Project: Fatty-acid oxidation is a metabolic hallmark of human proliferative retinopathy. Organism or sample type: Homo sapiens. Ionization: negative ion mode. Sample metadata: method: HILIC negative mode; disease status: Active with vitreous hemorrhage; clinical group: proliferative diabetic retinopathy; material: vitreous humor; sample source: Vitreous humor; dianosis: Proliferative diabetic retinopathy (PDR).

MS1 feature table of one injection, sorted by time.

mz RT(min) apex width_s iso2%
108.996 6.72 1.1e6 2 -
141.011 6.72 1.4e5 10 -
99.006 6.73 6.7e5 3 -
108.996 6.73 1.0e6 4 -
105.019 6.74 7.1e5 2 -
199.969 6.75 1.7e6 5 -
76.970 6.75 1.5e6 2 -
105.019 6.75 8.6e5 5 -
201.965 6.75 1.4e5 6 -
175.035 6.77 1.6e5 9 -
142.021 6.78 6.9e5 2 -
172.950 6.78 2.0e5 9 -
76.970 6.78 1.5e6 2 -
177.040 6.78 8.0e5 19 -
175.051 6.78 1.3e5 4 -
142.999 6.80 2.2e5 8 -
175.037 6.80 1.4e5 6 -
141.023 6.80 1.3e5 7 -
115.004 6.81 3.1e5 10 -
99.006 6.82 6.1e5 4 -
108.996 6.82 9.1e5 2 -
105.019 6.82 7.4e5 2 -
175.051 6.83 1.6e5 9 -
135.030 6.84 4.0e5 24 -
364.239 6.84 2.6e5 147 -
119.017 6.84 3.7e5 3 -
115.004 6.85 3.9e5 2 -
172.951 6.85 2.0e5 8 -
175.035 6.88 1.6e5 15 -
115.004 6.89 5.3e5 3 -
108.996 6.91 1.0e6 4 -
202.072 6.92 2.4e5 5 -
172.952 6.92 1.8e5 2 -
175.037 6.93 1.5e5 4 -
108.996 6.94 1.0e6 3 -
188.057 6.95 6.2e5 6 -
115.004 6.95 8.2e5 1 -
201.077 6.96 1.4e5 10 -
175.051 6.96 1.5e5 2 -
71.014 6.97 3.2e5 7 -
